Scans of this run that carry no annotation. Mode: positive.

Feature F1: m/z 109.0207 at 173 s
mz: 86.0088 87.0051 89.0132 95.0087 96.0110 96.1004 99.0051 104.0111
rel_int: 15 100 18 62 36 21 23 28

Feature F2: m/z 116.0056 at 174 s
mz: 88.0766 97.1004 97.9956 98.0580 112.9586 116.0041
rel_int: 9 7 9 8 11 100

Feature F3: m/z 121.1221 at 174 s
mz: 79.0202 86.0061 95.0106 98.0112 98.9921 104.0135 107.1220 109.0202 111.9660 112.0219 117.9949 118.0247 119.0228 121.1260
rel_int: 20 11 49 20 22 11 8 100 16 14 9 83 42 12

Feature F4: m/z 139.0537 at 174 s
mz: 79.0219 80.0228 96.0073 97.9968 98.9709 108.9973 112.0786 116.0056 117.0083 118.0216 120.9954 123.9924 125.0118 126.0073 128.0160 139.0551
rel_int: 73 6 7 4 4 5 6 100 16 7 5 5 59 7 6 7

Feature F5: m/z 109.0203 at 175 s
mz: 86.0041 87.0045 87.9991 92.9493 95.0112 96.0095 96.9843 97.0169 98.0151 99.9496 105.0132 109.0176
rel_int: 35 100 16 11 46 52 20 15 20 22 17 16

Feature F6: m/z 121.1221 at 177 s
mz: 76.9969 79.0235 81.0242 86.0070 95.0085 97.0229 103.1143 109.0208 109.0492 118.0241
rel_int: 12 11 12 41 11 17 20 50 10 100

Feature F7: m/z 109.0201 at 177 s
mz: 87.0048 95.0088 96.0008 104.0137 105.9997 109.0207
rel_int: 100 61 25 46 14 67

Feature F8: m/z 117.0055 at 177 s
mz: 115.0009 117.0029
rel_int: 41 100

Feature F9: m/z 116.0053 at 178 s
mz: 95.0099 99.0469 106.9990 108.0326 116.0048
rel_int: 12 12 14 15 100

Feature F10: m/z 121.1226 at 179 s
mz: 76.9942 79.0218 86.0044 95.0114 99.0102 101.0328 104.0184 108.0164 109.0169 116.0208 118.0222 121.1232
rel_int: 21 18 62 38 17 33 22 32 86 50 100 26

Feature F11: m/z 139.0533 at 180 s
mz: 79.0215 95.0126 96.0424 107.0004 108.0126 116.0055 117.0059 120.9956 125.0117 125.0840 126.0082 127.0085 128.0158 134.9757 137.0259
rel_int: 100 12 8 9 6 52 18 11 97 13 30 8 8 6 8

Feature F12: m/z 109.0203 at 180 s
mz: 86.0054 87.0031 95.0113 96.0104 98.0149 99.8817 104.0155 107.0189 109.0219
rel_int: 100 51 28 71 13 11 15 21 34

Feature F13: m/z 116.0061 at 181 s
mz: 91.0223 95.0096 97.9956 107.0010 108.9897 113.0161 116.0055
rel_int: 9 12 9 8 8 11 100

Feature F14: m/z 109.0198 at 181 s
mz: 86.9786 87.0056 95.0093 95.1318 96.0098 98.0126 99.0157 100.9802 104.0137 104.0361 107.0186
rel_int: 17 100 69 6 39 17 24 18 16 15 22

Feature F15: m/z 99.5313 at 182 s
mz: 74.9384 79.0185 86.0030 86.9981 87.0622 88.0062 88.0236 90.9481 95.0089 96.0132 97.0878 98.0075
rel_int: 11 5 31 20 18 12 26 22 100 56 22 14

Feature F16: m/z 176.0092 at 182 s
mz: 116.0065 117.0062 125.0094 126.0097 134.0148 137.0060 139.0845 146.0067 147.0029
rel_int: 28 6 12 4 4 6 4 100 8

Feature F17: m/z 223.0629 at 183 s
mz: 98.9764 105.0326 134.9788 149.0223 152.9799 162.0640 162.9756 163.0215 173.1978 178.1213 194.9991 198.9940 205.1041 207.0323 207.0971 209.0059 213.0033 219.1325
rel_int: 45 50 47 36 38 43 43 38 55 55 36 100 48 38 41 45 50 48

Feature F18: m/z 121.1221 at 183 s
mz: 79.0208 79.0710 86.0038 95.0097 96.9947 97.0274 97.9545 98.0110 99.0113 104.0148 104.1125 109.0210 115.9672 118.0253
rel_int: 55 28 23 100 25 31 28 31 23 26 23 89 27 30

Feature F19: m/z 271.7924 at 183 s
mz: 79.0233 90.0567 96.0440 125.0707 143.0620 143.0784 149.0974 151.1482 154.9866 160.9352 164.1119 180.0690 196.1386 203.1018 213.1067 214.0103 216.0812 261.1192
rel_int: 58 84 82 60 58 84 64 56 67 62 100 67 56 62 56 62 71 91

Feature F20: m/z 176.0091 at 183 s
mz: 116.0064 125.0106 137.0020 137.9994 146.0077 147.0080 156.0139
rel_int: 10 8 6 4 100 11 4

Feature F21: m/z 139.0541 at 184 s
mz: 74.9442 79.0211 83.0513 97.9958 107.0005 113.9666 116.0040 116.0839 116.1583 116.9710 117.0113 117.9631 120.9947 124.9559 125.0101 126.0124 134.0158 136.0017
rel_int: 7 100 8 13 14 7 100 7 6 6 5 6 9 7 81 10 13 4

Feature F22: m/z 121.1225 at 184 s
mz: 74.9723 79.0248 86.9966 89.0687 95.0103 97.0284 97.9135 99.0066 104.0108 107.0163 109.0197 111.9694 116.0255 118.0236
rel_int: 18 11 17 12 90 18 8 12 14 12 100 10 15 45

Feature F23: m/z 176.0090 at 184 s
mz: 79.0208 103.9591 116.0052 125.0115 134.0149 137.0063 146.0069 147.0072 155.0216
rel_int: 4 4 23 12 5 17 100 33 7

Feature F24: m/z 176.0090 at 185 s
mz: 116.0056 125.0110 137.0034 137.9995 146.0076 146.9635 147.0043
rel_int: 22 17 12 7 100 4 12

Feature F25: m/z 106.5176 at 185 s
mz: 92.9529 95.0094 100.0654 104.8903
rel_int: 64 85 54 100

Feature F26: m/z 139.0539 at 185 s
mz: 79.0219 95.0094 99.9229 107.0010 116.0067 117.0050 124.9796 125.0114 126.0102 127.0741 128.0084 129.0432 134.0028 137.0267
rel_int: 61 6 7 9 86 13 7 100 18 4 7 4 5 6

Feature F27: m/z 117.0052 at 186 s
mz: 109.0196 117.0048
rel_int: 26 100

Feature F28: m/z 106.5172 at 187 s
mz: 87.0043
rel_int: 100

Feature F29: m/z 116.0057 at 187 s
mz: 79.0228 98.0578 104.0162 116.0063
rel_int: 13 7 6 100

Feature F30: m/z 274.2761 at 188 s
mz: 84.0426 88.0740 99.0255 106.0898 174.9814 179.0235 188.9675 205.0757 212.9946 217.0825 230.9763 234.1134 234.1914 241.0060 250.9644 256.2586 271.0420 274.2732
rel_int: 8 8 6 7 8 6 8 14 9 7 5 7 8 8 7 7 6 100

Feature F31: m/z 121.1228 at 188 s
mz: 76.9999 79.0210 81.0675 86.0036 88.0215 95.0096 96.0072 99.0050 104.0108 107.0168 108.0166 109.0207 110.0160 115.9428 118.0240 119.0085
rel_int: 16 36 11 18 19 88 18 36 19 23 19 21 19 9 100 14

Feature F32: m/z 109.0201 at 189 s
mz: 86.0086 87.0059 88.0050 95.0088 96.0101 107.0196
rel_int: 29 32 27 52 100 33

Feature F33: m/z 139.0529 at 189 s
mz: 79.0211 80.0184 102.9701 116.0055 116.0442 117.0017 117.0208 117.9992 125.0119 126.0084 128.0185 131.1244
rel_int: 100 7 6 69 7 4 8 6 73 10 17 7

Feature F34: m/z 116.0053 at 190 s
mz: 94.0150 97.9871 97.9936 98.0598 116.0062
rel_int: 9 8 13 7 100

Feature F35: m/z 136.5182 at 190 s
mz: 79.0229 95.0153 107.0007 116.0056 125.0100 126.0135
rel_int: 8 8 11 100 94 9

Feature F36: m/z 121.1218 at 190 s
mz: 79.0216 79.0723 95.0081 96.9950 103.9033 105.0131 107.0200 109.0210 118.0243 121.1233
rel_int: 26 22 67 17 18 29 33 100 73 27

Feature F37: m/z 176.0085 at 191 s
mz: 79.0221 107.0027 116.0029 125.0115 126.0072 136.9999 145.0013 146.0079 152.9979 155.0083
rel_int: 4 8 18 33 5 13 5 100 5 6

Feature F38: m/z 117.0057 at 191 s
mz: 85.9415 98.9863 105.0251 106.9979 117.0045
rel_int: 17 21 39 18 100

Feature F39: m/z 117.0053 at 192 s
mz: 74.9754 92.9992 95.0091 100.0735 117.0045
rel_int: 15 22 18 14 100

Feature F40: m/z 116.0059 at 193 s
mz: 89.0712 90.9474 93.0384 94.0238 96.9793 97.0571 98.0578 116.0059
rel_int: 7 4 8 8 3 7 7 100

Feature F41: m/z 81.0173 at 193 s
mz: 76.5147 79.0192 81.0175
rel_int: 33 50 100

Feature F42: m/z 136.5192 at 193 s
mz: 95.0108 113.0035 116.0050 124.9689 125.0111 125.8392 126.0062 132.9958
rel_int: 10 11 97 10 100 8 10 8

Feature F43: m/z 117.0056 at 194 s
mz: 106.0016 108.0026 117.0032
rel_int: 36 14 100

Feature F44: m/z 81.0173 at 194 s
mz: 79.0204 79.1113 81.0169
rel_int: 22 10 100

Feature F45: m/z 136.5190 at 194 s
mz: 79.0206 81.0702 94.0664 107.0085 109.9858 116.0065 124.0026 124.9907 125.0108 133.9969
rel_int: 9 13 8 9 9 100 10 31 96 19

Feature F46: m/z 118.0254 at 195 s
mz: 79.0202 95.0098 98.0014 107.0163 109.0224 112.9576 115.0278 116.0075 118.0237
rel_int: 13 41 22 17 22 14 17 100 15

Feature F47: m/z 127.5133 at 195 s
mz: 79.0198 83.0502 90.9490 105.9833 107.0000 113.0174 116.0065 116.9235 116.9721 117.0047 117.0665 117.1143 117.9611 123.9920 125.0105
rel_int: 13 6 12 12 5 12 100 10 8 42 9 8 12 53 82

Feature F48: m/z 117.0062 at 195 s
mz: 75.0255 97.9981 107.0000 117.0035
rel_int: 12 28 18 100

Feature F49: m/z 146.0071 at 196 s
mz: 79.0107 79.0232 104.0464 105.0157 115.9810 116.0071 121.9650 122.9952 123.9909 125.0092 132.9955 134.9223 137.0040 138.0038 146.0059
rel_int: 5 5 3 6 4 26 3 5 20 30 4 4 5 5 100

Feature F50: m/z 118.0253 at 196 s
mz: 86.0025 105.9964 107.0002 116.0060 118.0263
rel_int: 14 14 17 100 15

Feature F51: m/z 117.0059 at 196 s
mz: 98.9590 100.0773 108.0032 117.0029
rel_int: 21 39 28 100

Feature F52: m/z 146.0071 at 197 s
mz: 114.1239 114.9832 116.0062 117.0011 117.8588 119.0879 122.0179 123.9928 124.9520 125.0115 129.0683 131.9726 134.9198 137.0002 137.1290 137.9944 146.0064
rel_int: 3 3 27 3 1 3 4 6 4 28 2 4 2 2 4 4 100

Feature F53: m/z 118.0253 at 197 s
mz: 95.0078 107.0018 113.9648 115.0257 116.0051 118.0292
rel_int: 9 25 16 42 100 29

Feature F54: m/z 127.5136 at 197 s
mz: 84.9594 95.0116 105.0287 107.0026 109.1013 114.9863 116.0070 116.9078 117.0017 125.0112
rel_int: 8 13 14 13 14 13 100 9 15 89

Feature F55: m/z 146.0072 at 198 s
mz: 86.0019 98.8589 105.9820 107.0002 116.0053 117.0040 118.9995 122.0158 122.9733 122.9976 123.9648 123.9888 124.0067 124.1582 125.0098 125.9922 143.0909 146.0068
rel_int: 4 4 4 4 26 3 4 3 3 5 3 16 3 3 12 2 7 100

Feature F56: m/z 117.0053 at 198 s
mz: 86.0039 107.0022 115.0029 117.0025
rel_int: 48 65 27 100

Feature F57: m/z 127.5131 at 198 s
mz: 107.0007 116.0041 117.0028 125.0089
rel_int: 12 100 42 38

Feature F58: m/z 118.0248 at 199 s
mz: 78.0108 85.9444 86.0029 94.9809 95.0112 96.0107 105.0206 115.0265 116.0049
rel_int: 13 14 15 27 33 18 17 26 100

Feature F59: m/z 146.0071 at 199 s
mz: 79.0191 95.9497 104.0443 106.9990 116.0096 116.1469 119.9483 123.9922 125.0108 125.9684 126.0089 128.0701 136.0009 137.0058 142.0301 146.0072
rel_int: 3 3 2 3 17 3 3 15 19 2 2 4 4 3 3 100

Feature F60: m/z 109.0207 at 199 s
mz: 77.0031 77.9947 80.9404 86.0064 87.0033 95.0072 96.0088 97.8679 99.0096 99.9499 100.9676 105.0166 107.0190 109.0215
rel_int: 31 38 27 47 29 100 76 37 42 28 50 42 44 35

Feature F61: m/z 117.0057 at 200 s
mz: 87.9950 93.0212 97.9953 98.0971 106.0242 106.9944 115.0236
rel_int: 39 100 68 80 83 56 76

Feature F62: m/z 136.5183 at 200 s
mz: 95.0066 104.0173 115.0275 116.0063 116.9076 117.0065 125.0100 126.0000 134.0155
rel_int: 9 9 9 52 6 9 100 10 8

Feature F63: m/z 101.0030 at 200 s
mz: 79.0164 88.0228 95.0085 97.0290 101.0020
rel_int: 25 100 10 89 65

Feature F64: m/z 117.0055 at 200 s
mz: 78.0122 79.0236 96.9929 98.0588 106.9985 115.0017 117.0043
rel_int: 16 19 19 14 31 18 100

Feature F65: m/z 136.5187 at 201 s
mz: 79.0189 86.0047 95.0091 107.0005 115.0065 116.0064 116.1438 117.0024 125.0109 133.0261 134.0141
rel_int: 8 7 11 8 7 100 6 11 32 5 8

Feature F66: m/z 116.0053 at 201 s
mz: 79.0190 97.9985 98.0596 116.0064
rel_int: 7 8 6 100

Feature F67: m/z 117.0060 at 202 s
mz: 79.0197 85.9475 106.9984 109.0200 117.0023
rel_int: 73 76 54 73 100

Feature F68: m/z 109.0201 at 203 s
mz: 77.0023 84.9380 86.0051 87.0036 95.0116 95.9979 96.0122 97.9850 98.0141 98.9514 105.0012 106.0193 107.0205
rel_int: 30 16 42 32 100 20 55 35 27 29 22 29 21

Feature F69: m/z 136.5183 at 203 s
mz: 95.0086 108.0206 112.9768 113.0307 116.0049 121.0701 122.8875 123.9898 125.0112
rel_int: 8 5 4 4 29 6 6 6 100

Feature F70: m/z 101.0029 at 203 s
mz: 76.9988 79.0209 80.0942 84.0802 88.0232 88.1141 90.9455 97.0294 98.0089 98.0762 101.0031
rel_int: 6 17 5 5 70 6 5 65 7 4 100

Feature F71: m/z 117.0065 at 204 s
mz: 79.0174 87.0061 95.0093 98.9856 117.0060
rel_int: 22 29 47 21 100

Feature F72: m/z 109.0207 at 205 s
mz: 80.0091 86.0038 87.0044 89.0081 90.9474 95.0101 96.0072 96.0987 96.1315 96.9902 99.9487 100.9815 105.0120 107.0190
rel_int: 17 59 91 16 11 100 34 15 30 21 13 12 34 35

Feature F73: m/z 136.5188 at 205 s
mz: 79.0199 91.0462 96.9946 97.9933 114.9848 115.9237 116.0049 116.9064 120.0322 123.9915 124.9916 125.0110 134.0119
rel_int: 32 5 6 10 9 5 100 6 8 25 7 26 13

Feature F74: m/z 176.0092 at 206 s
mz: 116.0044 125.0118 137.0046 146.0075 147.0050 154.9974 176.0118
rel_int: 15 16 4 100 11 4 5

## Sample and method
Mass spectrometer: maXis
This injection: run type: blank
Title: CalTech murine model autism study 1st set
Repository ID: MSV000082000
